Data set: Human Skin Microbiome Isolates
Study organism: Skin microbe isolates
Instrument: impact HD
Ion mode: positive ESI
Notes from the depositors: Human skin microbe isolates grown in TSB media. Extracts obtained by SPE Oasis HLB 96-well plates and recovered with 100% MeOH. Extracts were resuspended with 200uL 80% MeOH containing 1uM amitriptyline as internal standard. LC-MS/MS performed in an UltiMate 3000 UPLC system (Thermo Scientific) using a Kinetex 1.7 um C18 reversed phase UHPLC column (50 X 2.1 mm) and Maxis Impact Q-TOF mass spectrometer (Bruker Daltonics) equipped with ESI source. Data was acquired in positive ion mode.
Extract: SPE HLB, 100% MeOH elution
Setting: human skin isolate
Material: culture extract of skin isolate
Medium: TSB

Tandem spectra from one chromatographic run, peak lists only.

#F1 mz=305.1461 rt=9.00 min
Product m/z | Int.
----- | -----
90.946 | 7
104.965 | 18
166.987 | 4
172.959 | 5
303.131 | 8
305.146 | 100

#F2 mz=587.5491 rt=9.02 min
Product m/z | Int.
----- | -----
90.948 | 3
104.965 | 2
156.970 | 1
158.941 | 2
172.959 | 2
175.016 | 1
176.992 | 2
196.979 | 1
197.058 | 1
207.937 | 1
209.927 | 2
282.265 | 2
310.293 | 1
519.261 | 56
520.262 | 21
521.266 | 5
584.311 | 2
584.522 | 3
585.440 | 2
585.532 | 7
587.549 | 100

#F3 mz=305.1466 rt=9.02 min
Product m/z | Int.
----- | -----
90.947 | 17
172.958 | 7
236.982 | 4
303.132 | 12
305.146 | 100

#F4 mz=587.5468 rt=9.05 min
Product m/z | Int.
----- | -----
90.947 | 3
104.964 | 3
156.965 | 1
172.960 | 4
186.977 | 1
196.976 | 1
200.934 | 1
214.950 | 2
240.950 | 1
519.258 | 65
520.264 | 17
521.265 | 4
584.516 | 4
585.326 | 1
585.530 | 9
587.547 | 100

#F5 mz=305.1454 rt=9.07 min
Product m/z | Int.
----- | -----
90.947 | 10
91.024 | 4
104.964 | 12
305.145 | 100

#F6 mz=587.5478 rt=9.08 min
Product m/z | Int.
----- | -----
90.946 | 2
104.964 | 7
132.963 | 3
158.941 | 3
172.962 | 5
175.015 | 2
176.996 | 2
186.977 | 2
196.975 | 2
214.950 | 3
240.947 | 2
371.151 | 2
497.274 | 2
519.258 | 82
520.263 | 27
521.268 | 4
584.521 | 5
585.439 | 2
585.535 | 11
587.549 | 100

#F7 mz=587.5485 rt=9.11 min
Product m/z | Int.
----- | -----
90.947 | 2
104.966 | 3
148.902 | 2
172.958 | 3
184.963 | 2
189.028 | 2
200.931 | 4
209.922 | 2
214.952 | 3
217.063 | 3
240.952 | 2
254.969 | 2
299.113 | 2
315.177 | 3
437.201 | 2
519.195 | 2
519.258 | 89
520.262 | 31
521.259 | 5
584.323 | 4
584.514 | 3
585.378 | 2
585.526 | 13
587.548 | 100

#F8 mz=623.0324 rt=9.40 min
Product m/z | Int.
----- | -----
200.934 | 4
269.922 | 5
287.935 | 4
289.932 | 7
291.929 | 5
309.942 | 4
311.935 | 4
331.945 | 12
351.950 | 8
353.946 | 5
373.958 | 4
391.973 | 4
393.963 | 24
395.959 | 6
413.971 | 13
414.961 | 4
415.967 | 14
455.983 | 19
457.978 | 6
475.991 | 21
477.985 | 31
478.983 | 5
540.005 | 100
541.006 | 9
558.014 | 28
623.031 | 92

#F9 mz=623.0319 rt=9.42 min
Product m/z | Int.
----- | -----
125.967 | 5
204.954 | 3
245.922 | 3
247.919 | 3
248.966 | 3
267.931 | 4
269.922 | 5
287.935 | 6
288.920 | 4
289.931 | 10
290.916 | 7
291.928 | 4
309.940 | 3
311.939 | 4
329.947 | 4
331.943 | 13
333.939 | 5
349.955 | 3
351.951 | 9
353.949 | 3
373.959 | 4
391.968 | 6
393.964 | 21
395.958 | 4
413.971 | 13
415.966 | 16
416.951 | 4
455.983 | 20
457.978 | 7
475.991 | 23
477.985 | 36
478.982 | 5
540.004 | 100
541.007 | 10
558.016 | 28
623.032 | 76

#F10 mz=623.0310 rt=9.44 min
Product m/z | Int.
----- | -----
125.966 | 6
269.922 | 6
287.935 | 6
289.930 | 9
290.917 | 4
291.925 | 4
309.940 | 4
329.948 | 5
331.945 | 13
333.941 | 4
351.952 | 10
353.948 | 6
373.957 | 4
391.967 | 4
393.964 | 24
395.960 | 5
411.975 | 4
413.971 | 17
415.967 | 12
416.953 | 4
455.983 | 20
457.979 | 8
475.990 | 21
477.986 | 40
478.985 | 4
540.004 | 100
541.007 | 10
558.014 | 35
559.020 | 4
623.032 | 99

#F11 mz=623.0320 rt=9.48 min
Product m/z | Int.
----- | -----
287.936 | 5
289.930 | 8
290.915 | 4
291.928 | 4
329.947 | 4
331.944 | 12
333.942 | 4
351.950 | 8
353.946 | 4
373.955 | 5
393.963 | 22
395.961 | 4
413.970 | 14
415.967 | 13
455.982 | 18
457.977 | 7
475.989 | 21
477.985 | 38
540.004 | 100
541.006 | 10
558.016 | 31
559.018 | 4
623.032 | 99

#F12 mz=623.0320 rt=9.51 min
Product m/z | Int.
----- | -----
125.965 | 4
269.924 | 4
274.920 | 4
289.931 | 7
290.916 | 4
291.928 | 4
309.941 | 4
311.937 | 4
329.950 | 4
331.943 | 13
351.951 | 9
352.938 | 4
353.947 | 6
373.957 | 4
393.963 | 21
395.961 | 4
413.972 | 13
415.967 | 14
416.957 | 4
455.983 | 17
457.980 | 6
475.990 | 20
477.985 | 34
478.982 | 5
540.004 | 100
541.007 | 9
558.015 | 32
559.016 | 4
623.032 | 98
